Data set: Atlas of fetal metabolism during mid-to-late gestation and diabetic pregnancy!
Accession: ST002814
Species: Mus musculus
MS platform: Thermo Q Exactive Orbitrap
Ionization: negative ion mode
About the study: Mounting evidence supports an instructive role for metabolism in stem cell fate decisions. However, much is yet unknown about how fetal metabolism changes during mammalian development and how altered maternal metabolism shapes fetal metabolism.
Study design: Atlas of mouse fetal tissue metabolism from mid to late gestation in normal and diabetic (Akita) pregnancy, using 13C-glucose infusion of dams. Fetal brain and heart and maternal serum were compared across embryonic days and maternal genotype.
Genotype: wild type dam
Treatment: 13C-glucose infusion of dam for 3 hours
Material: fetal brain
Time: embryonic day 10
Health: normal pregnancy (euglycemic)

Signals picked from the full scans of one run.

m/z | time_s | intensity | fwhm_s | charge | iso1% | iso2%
274.1807 | 1375 | 1.3e4 | 17 | - | - | -
257.2390 | 1375 | 1.2e4 | 41 | - | - | -
525.9717 | 1375 | 1.1e4 | 65 | - | - | -
372.9138 | 1375 | 1.1e4 | 299 | - | - | -
406.9013 | 1378 | 1.9e5 | 26 | 1 | 22 | 14
154.9460 | 1378 | 1.5e5 | 26 | - | - | -
174.9535 | 1378 | 7.1e4 | 33 | - | - | -
189.1305 | 1378 | 4.8e4 | 23 | - | - | -
265.1473 | 1378 | 4.0e4 | 23 | - | - | -
312.0105 | 1378 | 4.0e4 | 44 | - | - | -
490.8727 | 1378 | 2.7e4 | 20 | - | - | -
492.8705 | 1378 | 2.2e4 | 17 | - | - | -
79.9555 | 1378 | 2.2e4 | 62 | - | - | -
499.1481 | 1378 | 2.1e4 | 20 | - | - | -
253.1439 | 1378 | 1.9e4 | 23 | - | - | -
277.1838 | 1378 | 1.8e4 | 23 | - | - | -
226.1803 | 1378 | 1.6e4 | 59 | - | - | -
488.8760 | 1378 | 1.6e4 | 17 | - | - | -
155.9456 | 1378 | 1.6e4 | 26 | - | - | -
305.2147 | 1378 | 1.3e4 | 16 | - | - | -
510.8745 | 1378 | 1.1e4 | 77 | - | - | -
299.2584 | 1378 | 9.7e3 | 20 | - | - | -
232.9238 | 1381 | 1.4e5 | 34 | - | - | -
235.1807 | 1381 | 8.3e4 | 23 | 1 | 15 | -
290.0286 | 1381 | 4.7e4 | 55 | - | - | -
208.9336 | 1381 | 4.2e4 | 30 | - | - | -
310.9013 | 1381 | 3.1e4 | 27 | - | - | -
485.1326 | 1381 | 2.4e4 | 20 | - | - | -
133.0644 | 1381 | 2.2e4 | 20 | - | - | -
207.0110 | 1381 | 2.1e4 | 23 | - | - | -
148.9511 | 1381 | 2.0e4 | 20 | - | - | -
388.8908 | 1381 | 1.9e4 | 30 | - | - | -
278.1866 | 1381 | 1.9e4 | 20 | - | - | -
160.0754 | 1381 | 1.9e4 | 27 | - | - | -
233.9233 | 1381 | 1.8e4 | 30 | - | - | -
247.1809 | 1381 | 1.7e4 | 20 | - | - | -
248.1648 | 1381 | 1.6e4 | 20 | - | - | -
156.9538 | 1381 | 1.5e4 | 44 | - | - | -
234.9206 | 1381 | 1.5e4 | 27 | - | - | -
182.9812 | 1381 | 1.4e4 | 51 | - | - | -
174.9458 | 1381 | 1.4e4 | 48 | - | - | -
498.8275 | 1381 | 1.3e4 | 51 | - | - | -
361.2590 | 1381 | 1.2e4 | 20 | - | - | -
148.0602 | 1381 | 1.0e4 | 100 | - | - | -
496.8359 | 1381 | 1.0e4 | 59 | - | - | -
195.1017 | 1381 | 9.7e3 | 34 | - | - | -
235.9527 | 1384 | 5.5e4 | 44 | - | - | -
205.1586 | 1384 | 3.9e4 | 27 | - | - | -
182.9957 | 1384 | 3.4e4 | 220 | - | - | -
194.9390 | 1384 | 3.3e4 | 62 | - | - | -
233.1902 | 1384 | 2.8e4 | 17 | - | - | -
123.9007 | 1384 | 2.6e4 | 70 | - | - | -
105.9345 | 1384 | 2.1e4 | 47 | - | - | -
484.8782 | 1384 | 2.1e4 | 49 | - | - | -
176.8422 | 1384 | 1.7e4 | 13 | - | - | -
210.9306 | 1384 | 1.6e4 | 34 | - | - | -
308.0567 | 1384 | 1.3e4 | 56 | - | - | -
292.8907 | 1384 | 1.2e4 | 34 | - | - | -
248.9725 | 1388 | 4.6e4 | 17 | - | - | -
191.0184 | 1388 | 4.2e4 | 45 | - | - | -
106.0396 | 1388 | 3.8e4 | 17 | - | - | -
184.9868 | 1388 | 2.9e4 | 28 | - | - | -
158.9104 | 1388 | 2.6e4 | 24 | - | - | -
163.1113 | 1388 | 2.4e4 | 10 | - | - | -
160.9102 | 1388 | 2.2e4 | 28 | - | - | -
167.1177 | 1388 | 1.7e4 | 34 | - | - | -
313.9302 | 1388 | 1.5e4 | 41 | - | - | -
420.8531 | 1388 | 1.3e4 | 73 | - | - | -
167.0811 | 1388 | 1.1e4 | 17 | - | - | -
107.9327 | 1388 | 1.1e4 | 31 | - | - | -
183.0803 | 1388 | 9.6e3 | 14 | - | - | -
286.9112 | 1388 | 9.5e3 | 20 | - | - | -
219.1386 | 1388 | 9.4e3 | 17 | - | - | -
411.0887 | 1391 | 7.6e4 | 67 | 1 | 22 | -
343.0625 | 1391 | 4.6e4 | 70 | - | - | -
436.8562 | 1391 | 1.4e4 | 103 | - | - | -
166.0605 | 1391 | 1.1e4 | 198 | - | - | -
219.2603 | 1391 | 1.1e4 | 82 | - | - | -
182.9351 | 1395 | 8.5e4 | 44 | - | - | -
358.8795 | 1395 | 3.7e4 | 160 | - | - | -
120.0440 | 1395 | 3.3e4 | 31 | - | - | -
398.8718 | 1395 | 2.7e4 | 59 | - | - | -
337.8973 | 1395 | 2.2e4 | 189 | - | - | -
182.9451 | 1395 | 1.7e4 | 63 | - | - | -
414.8745 | 1395 | 1.7e4 | 89 | - | - | -
94.9553 | 1395 | 1.6e4 | 65 | - | - | -
166.0296 | 1395 | 1.3e4 | 82 | - | - | -
458.8375 | 1395 | 1.1e4 | 86 | - | - | -
94.9760 | 1398 | 1.6e4 | 48 | - | - | -
127.9467 | 1398 | 1.5e4 | 63 | - | - | -
380.8613 | 1398 | 1.2e4 | 63 | - | - | -
186.5169 | 1398 | 9.9e3 | 53 | - | - | -
306.0757 | 1402 | 1.3e4 | 147 | - | - | -
376.8898 | 1402 | 1.0e4 | 136 | - | - | -
132.0288 | 1402 | 9.2e3 | 68 | - | - | -
321.8943 | 1402 | 9.2e3 | 32 | - | - | -
184.9513 | 1405 | 2.7e4 | 83 | - | - | -
335.9011 | 1405 | 2.4e4 | 136 | - | - | -
223.0275 | 1405 | 1.1e4 | 181 | - | - | -
359.8792 | 1405 | 9.7e3 | 93 | - | - | -
94.9542 | 1409 | 2.3e4 | 86 | - | - | -
94.9699 | 1409 | 1.4e4 | 29 | - | - | -
77.9681 | 1409 | 9.7e3 | 172 | - | - | -
396.8639 | 1409 | 9.6e3 | 93 | - | - | -
252.9235 | 1409 | 9.4e3 | 28 | - | - | -
166.0452 | 1412 | 1.1e4 | 70 | - | - | -
182.9286 | 1416 | 3.4e4 | 54 | - | - | -
186.9324 | 1416 | 2.1e4 | 122 | - | - | -
96.9834 | 1416 | 2.1e4 | 238 | - | - | -
518.8480 | 1416 | 1.2e4 | 144 | - | - | -
398.0199 | 1420 | 1.3e4 | 150 | - | - | -
357.8831 | 1420 | 1.0e4 | 121 | - | - | -
182.9789 | 1423 | 1.7e4 | 57 | - | - | -
169.0858 | 1423 | 1.3e4 | 115 | - | - | -
183.0278 | 1427 | 1.0e5 | 63 | - | - | -
114.9348 | 1427 | 3.8e4 | 176 | - | - | -
126.9036 | 1427 | 1.0e4 | 85 | - | - | -
136.9409 | 1427 | 9.2e3 | 25 | - | - | -
184.9369 | 1430 | 5.0e4 | 143 | - | - | -
139.9367 | 1430 | 2.6e4 | 165 | - | - | -
182.9762 | 1430 | 1.8e4 | 432 | - | - | -
167.0524 | 1434 | 1.4e4 | 87 | - | - | -
124.0059 | 1434 | 1.3e4 | 97 | - | - | -
137.9391 | 1438 | 1.9e5 | 147 | - | - | -
182.9351 | 1438 | 9.5e4 | 50 | - | - | -
336.8975 | 1438 | 8.5e4 | 172 | - | - | -
396.0245 | 1438 | 3.1e4 | 118 | - | - | -
94.9688 | 1438 | 2.3e4 | 65 | - | - | -
116.9330 | 1438 | 1.9e4 | 132 | - | - | -
200.9107 | 1441 | 9.6e3 | 104 | - | - | -
338.8942 | 1445 | 1.3e4 | 165 | - | - | -
439.8744 | 1449 | 1.5e4 | 123 | - | - | -
277.1833 | 1449 | 1.1e4 | 159 | - | - | -
182.9909 | 1452 | 8.8e4 | 54 | - | - | -
278.2481 | 1452 | 1.2e4 | 274 | - | - | -
183.0280 | 1456 | 1.0e5 | 22 | - | - | -
185.0263 | 1456 | 3.5e4 | 112 | - | - | -
95.0035 | 1456 | 2.7e4 | 131 | - | - | -
94.9894 | 1456 | 2.3e4 | 25 | - | - | -
94.9697 | 1456 | 2.3e4 | 25 | - | - | -
184.9254 | 1456 | 9.2e3 | 155 | - | - | -
182.9982 | 1460 | 2.5e4 | 22 | - | - | -
440.8710 | 1460 | 2.3e4 | 166 | 1 | 40 | -
380.9045 | 1463 | 4.1e4 | 201 | - | - | -
185.0289 | 1463 | 1.5e4 | 69 | - | - | -
94.9823 | 1463 | 1.3e4 | 90 | - | - | -
184.9887 | 1467 | 3.1e4 | 119 | - | - | -
458.8814 | 1470 | 1.1e4 | 115 | - | - | -
133.0644 | 1470 | 9.9e3 | 144 | - | - | -
379.9079 | 1474 | 2.2e4 | 166 | - | - | -
424.9115 | 1478 | 1.2e4 | 137 | - | - | -
381.9041 | 1478 | 1.0e4 | 144 | - | - | -
184.9517 | 1481 | 2.8e4 | 167 | - | - | -
79.9555 | 1481 | 2.1e4 | 44 | - | - | -
402.8864 | 1481 | 2.0e4 | 126 | - | - | -
169.0855 | 1485 | 1.2e4 | 58 | - | - | -
182.9814 | 1488 | 1.4e4 | 22 | - | - | -
346.9340 | 1488 | 9.9e3 | 108 | - | - | -
540.8298 | 1495 | 9.5e3 | 137 | - | - | -
302.9272 | 1499 | 3.1e4 | 187 | - | - | -
184.8924 | 1499 | 3.1e4 | 100 | - | - | -
263.9463 | 1503 | 9.8e3 | 172 | - | - | -
166.0605 | 1506 | 1.4e4 | 36 | - | - | -
480.8634 | 1510 | 1.2e4 | 158 | - | - | -
216.9639 | 1517 | 1.1e4 | 208 | - | - | -
167.0524 | 1524 | 1.7e4 | 115 | - | - | -
169.1220 | 1524 | 1.1e4 | 188 | - | - | -
469.0111 | 1528 | 9.6e3 | 144 | - | - | -
182.9545 | 1531 | 8.7e4 | 202 | - | - | -
184.9522 | 1531 | 2.9e4 | 86 | - | - | -
436.0373 | 1531 | 1.1e4 | 178 | - | - | -
182.9367 | 1535 | 1.0e5 | 36 | - | - | -
169.0857 | 1535 | 1.3e4 | 54 | - | - | -
184.9321 | 1539 | 3.5e4 | 83 | - | - | -
166.0293 | 1539 | 2.3e4 | 128 | - | - | -
182.9791 | 1542 | 2.1e4 | 110 | - | - | -
165.9977 | 1542 | 1.4e4 | 39 | - | - | -
95.0044 | 1542 | 1.1e4 | 83 | - | - | -
182.9875 | 1546 | 9.5e4 | 65 | - | - | -
166.0770 | 1546 | 2.4e4 | 61 | - | - | -
184.9862 | 1549 | 3.6e4 | 36 | - | - | -
79.9555 | 1549 | 2.4e4 | 72 | - | - | -
182.9347 | 1553 | 1.1e5 | 39 | - | - | -
182.9390 | 1553 | 3.8e4 | 21 | - | - | -
185.0257 | 1553 | 3.3e4 | 97 | - | - | -
184.9516 | 1560 | 2.8e4 | 117 | - | - | -
182.9555 | 1564 | 8.7e4 | 83 | - | - | -
169.0851 | 1567 | 1.1e4 | 53 | - | - | -
166.0457 | 1571 | 1.8e4 | 39 | - | - | -
182.9447 | 1571 | 1.5e4 | 33 | - | - | -
182.8989 | 1575 | 7.6e4 | 47 | - | - | -
166.1089 | 1575 | 2.1e4 | 90 | - | - | -
106.0396 | 1582 | 1.5e4 | 78 | - | - | -
182.8967 | 1585 | 9.8e4 | 25 | - | - | -
184.8941 | 1585 | 3.1e4 | 50 | - | - | -
414.0123 | 1589 | 1.0e4 | 79 | - | - | -
166.0752 | 1592 | 2.0e4 | 194 | - | - | -
182.9448 | 1596 | 2.1e4 | 24 | - | - | -
167.0524 | 1603 | 1.9e4 | 53 | - | - | -
184.9684 | 1606 | 2.0e4 | 95 | - | - | -
185.0265 | 1610 | 3.6e4 | 38 | - | - | -
94.9915 | 1610 | 2.6e4 | 63 | - | - | -
169.0856 | 1610 | 1.2e4 | 84 | - | - | -
182.9344 | 1613 | 9.3e4 | 28 | - | - | -
167.0523 | 1613 | 1.8e4 | 25 | - | - | -
166.0603 | 1620 | 1.7e4 | 113 | - | - | -
166.1097 | 1631 | 2.4e4 | 56 | - | - | -
182.8963 | 1641 | 1.1e5 | 21 | - | - | -
167.0523 | 1645 | 2.1e4 | 17 | - | - | -
182.8977 | 1652 | 1.2e5 | 14 | - | - | -
